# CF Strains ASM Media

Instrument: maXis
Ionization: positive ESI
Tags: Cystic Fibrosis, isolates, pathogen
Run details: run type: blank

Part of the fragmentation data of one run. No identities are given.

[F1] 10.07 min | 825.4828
strong (>30%): 305.978 184.074
medium (5-30%): 825.482 823.646 823.458 807.654 707.575 688.612 673.839 627.172 490.090 331.217 307.981 303.986 243.911 228.894 211.089 207.065 206.051 166.096 129.072 95.087

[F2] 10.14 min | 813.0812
strong (>30%): 810.602 797.665 634.605 186.124 184.072
medium (5-30%): 809.569 796.668 794.684 769.522 752.503 635.610 616.609 577.493 551.492 244.171 233.173 216.151 215.144 187.126 175.132 157.098 117.091

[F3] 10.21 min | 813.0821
strong (>30%): 810.579 634.615 273.187 244.164 186.123 184.074 117.092
medium (5-30%): 797.667 796.669 738.514 727.960 621.425 616.606 587.542 331.221 293.699 255.155 233.178 215.146 175.134 160.073 157.104

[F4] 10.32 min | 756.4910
strong (>30%): 184.072
medium (5-30%): 754.576 754.528 735.472 707.467 660.593 602.542 591.526 509.823 490.882 429.288 394.261 282.190 203.127 192.124 189.073 133.043 131.010 124.995 88.052 87.044 74.889

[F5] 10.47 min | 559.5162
strong (>30%): 559.516
medium (5-30%): 516.315 121.066 109.104
weak (<5%): 557.434 516.388 515.384 513.492 505.349 505.010 457.304 439.841 361.233 325.726 285.822 282.280 257.179 220.205 190.903 169.118 150.156 146.169

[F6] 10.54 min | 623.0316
strong (>30%): 623.026 619.371 540.075 540.009 282.280 265.269 264.266
medium (5-30%): 620.429 558.013 541.012 529.402 477.979 394.060 353.963 351.959 333.943 333.227 331.946 331.908 282.324 168.001 109.063

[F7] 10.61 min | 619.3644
strong (>30%): 619.365 616.574 558.010 540.005 380.321 362.305 282.277 264.268
medium (5-30%): 560.526 559.521 539.379 504.341 490.302 459.050 413.978 397.280 381.329 331.988 293.145 213.116 158.093 136.930

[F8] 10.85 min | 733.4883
strong (>30%): 591.535 184.072
medium (5-30%): 733.483 647.390 633.560 618.530 593.526 590.523 589.528 575.525 575.496 560.495 521.533 511.073 330.845 278.165 273.201 185.081 177.116 175.135 157.125 97.100

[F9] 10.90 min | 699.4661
strong (>30%): 184.072
medium (5-30%): 696.623 695.442 648.567 628.595 625.459 605.557 600.498 577.514 514.347 407.297 394.754 337.271 311.289 215.157 203.131 200.119 197.127 184.141 124.996 97.103 87.046

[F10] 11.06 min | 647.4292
strong (>30%): 282.275 264.268
medium (5-30%): 647.428 645.594 632.631 631.609 630.611 628.649 628.608 610.609 590.523 589.536 588.535 554.378 317.002 265.268 262.249 252.261 157.119 133.082 121.024 95.089

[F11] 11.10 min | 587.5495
strong (>30%): 587.546
medium (5-30%): 585.573 585.475 584.608 569.601 451.234 445.140 413.982 376.369 371.150 348.372 278.142 255.229 198.865 177.129 123.095 118.086 117.092 114.109 110.960 95.087 81.071

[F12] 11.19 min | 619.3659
strong (>30%): 619.365 539.994 455.993 264.268
medium (5-30%): 617.586 616.574 616.499 517.328 516.004 475.987 413.968 380.382 358.280 282.280 280.257 263.274 252.268 242.281 190.974 155.110 153.052 130.158

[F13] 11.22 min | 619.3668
strong (>30%): 619.365 617.564 616.582 616.487 579.563 573.361 540.005 455.998 413.974 367.284 363.302 362.302 337.118 280.257 265.279 264.270 262.251 233.118 177.124 135.115 132.990
medium (5-30%): 104.078

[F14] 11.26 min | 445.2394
strong (>30%): 445.237 443.323
medium (5-30%): 443.359 443.133 423.005 401.255 400.240 399.230 354.236 353.232 345.184 341.204 339.198 319.173 299.196 285.207 235.131 219.024 195.240 192.045 185.009 183.062

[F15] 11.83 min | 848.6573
strong (>30%): 848.652
medium (5-30%): 846.000 845.595 814.430 741.442 719.533 616.613 577.522 567.179 530.629 520.508 519.773 372.238 322.277 319.219 306.172 300.897 295.211 282.996 243.064 186.993 87.044

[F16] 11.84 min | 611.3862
strong (>30%): 609.337
medium (5-30%): 611.379 607.108 565.575 457.266 397.149 383.965 379.324 349.259 325.314 283.264 275.021 258.814 233.166 216.932 214.156 203.135 201.080 191.951 158.963 157.117 89.062

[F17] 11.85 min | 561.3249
strong (>30%): 561.324 559.516 559.378
medium (5-30%): 558.548 525.381 518.233 515.314 474.345 457.271 399.237 394.957 367.246 328.859 311.309 311.127 310.312 258.082 243.089 240.265 184.882 116.070 80.009

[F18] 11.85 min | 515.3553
strong (>30%): 515.352
medium (5-30%): 513.509 513.329 512.515 469.293 467.276 427.296 402.363 355.157 347.222 336.804 323.148 313.798 287.889 284.262 283.270 268.812 257.275 256.265 233.075 190.168 114.976

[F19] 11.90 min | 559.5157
strong (>30%): 559.515
medium (5-30%): 557.548 519.479 514.813 514.574 494.938 489.232 489.074 444.096 371.211 351.000 332.325 330.856 311.288 286.953 268.223 260.155 242.742 242.278 241.156 158.958 151.111

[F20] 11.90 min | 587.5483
strong (>30%): 587.548
medium (5-30%): 585.908 585.441 580.948 578.975 568.595 561.441 529.540 516.782 515.328 481.315 459.328 457.296 421.183 397.089 333.014 325.221 288.153 284.818 226.755 174.045 163.004

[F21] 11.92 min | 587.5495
strong (>30%): 587.549
medium (5-30%): 585.619 585.547 585.515 585.306 570.569 544.998 544.339 543.231 543.162 518.374 515.301 505.940 460.294 459.326 340.275 332.292 278.802 249.952 216.923 153.150 82.945

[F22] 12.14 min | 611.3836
strong (>30%): 609.339
medium (5-30%): 609.589 601.781 595.565 510.986 484.057 429.279 423.209 420.253 336.877 323.352 320.257 309.278 277.267 275.944 275.017 270.974 261.172 198.996 161.136 158.122 87.046

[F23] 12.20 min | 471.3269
strong (>30%): 471.331
medium (5-30%): 469.378 469.306 469.172 468.539 453.228 449.819 437.256 429.237 427.271 426.273 386.981 361.323 361.160 339.142 312.014 299.804 211.075 184.889 181.087 173.010
weak (<5%): 426.322

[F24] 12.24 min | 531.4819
strong (>30%): 531.487
medium (5-30%): 529.570 529.506 529.369 528.632 514.509 481.837 473.296 461.320 426.810 408.429 394.217 386.117 363.059 351.237 331.147 297.201 284.261 283.136 249.226 181.973 149.988

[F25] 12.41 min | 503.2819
strong (>30%): 503.284 457.277
medium (5-30%): 501.527 501.339 466.288 458.291 445.240 444.339 437.240 432.279 415.050 412.285 400.245 399.235 383.284 337.001 281.203 264.266 220.138 218.915 208.897 154.838

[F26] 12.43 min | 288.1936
strong (>30%): 288.193 186.057 175.062
medium (5-30%): 286.178 211.886 202.082 201.076 190.205 188.071 187.057 186.971 176.067 175.205 175.000 147.067 146.060 143.106 133.050 118.061 107.961 85.081 69.004

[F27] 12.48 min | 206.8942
strong (>30%): 150.067
medium (5-30%): 167.136 166.107 165.122 162.109 151.974 151.069 150.188 149.070 148.087 124.087 123.080 83.059 82.943

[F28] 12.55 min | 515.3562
strong (>30%): 515.355
medium (5-30%): 513.510 513.394 512.557 512.309 469.152 442.807 389.297 381.797 357.187 323.163 287.131 269.250 256.262 237.142 228.239 193.975 161.036 145.020 140.972 139.112 103.093

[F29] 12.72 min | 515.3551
strong (>30%): 515.354
medium (5-30%): 513.525 513.431 512.506 469.309 416.756 411.473 401.215 322.980 318.796 303.118 284.265 257.262 256.262 245.127 233.160 210.789 158.973 135.004 120.967 107.974 82.950

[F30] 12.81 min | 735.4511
strong (>30%): 735.455 670.606 184.074 164.010
medium (5-30%): 733.620 673.633 672.576 671.616 591.509 590.527 575.515 303.191 282.275 279.230 270.203 262.189 242.284 239.231 198.862 193.162 182.020 157.122

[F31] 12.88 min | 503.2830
strong (>30%): 503.283 399.239
medium (5-30%): 501.351 501.260 500.517 496.704 492.910 488.515 464.984 458.504 458.287 457.410 457.273 439.187 431.188 415.272 413.265 403.181 401.255 324.167 235.025 201.085

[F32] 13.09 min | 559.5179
strong (>30%): 559.518
medium (5-30%): 557.498 557.224 556.544 541.532 460.017 379.205 371.169 344.771 324.905 296.900 296.869 260.207 232.139 226.949 217.181 209.884 208.961 144.083 111.048 104.999 87.043

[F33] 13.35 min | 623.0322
strong (>30%): 623.038 558.021 540.008 264.272
medium (5-30%): 595.333 492.932 477.992 475.993 415.998 413.262 403.289 393.964 369.730 351.961 331.951 326.179 307.219 292.927 274.928 267.946 213.009 167.967

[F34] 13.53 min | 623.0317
strong (>30%): 623.033 558.019 540.008 477.989 475.991 455.985 351.963
medium (5-30%): 541.009 494.850 490.799 476.374 473.428 433.988 415.974 413.979 393.975 353.193 285.963 278.835 227.927 204.978 147.004

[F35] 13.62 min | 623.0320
strong (>30%): 623.031 540.009 477.991 475.992 331.953
medium (5-30%): 558.010 557.844 541.009 531.146 515.901 490.860 455.987 453.258 415.974 413.978 393.970 346.915 318.080 311.013 290.001 212.032 210.939

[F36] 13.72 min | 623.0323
strong (>30%): 623.028 558.011 541.004 540.006 477.991 393.967 289.945
medium (5-30%): 559.038 540.061 455.985 445.886 445.488 418.389 413.972 411.971 373.958 333.950 331.951 311.952 274.938 269.938 248.976

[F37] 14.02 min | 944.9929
strong (>30%): 944.997 943.267 871.950 848.125 810.030 803.655 797.693 783.652 781.616 760.608 755.775 742.591 726.660 694.743 646.698 563.413 560.868 559.804 323.221 147.007 140.068
medium (5-30%): 575.418
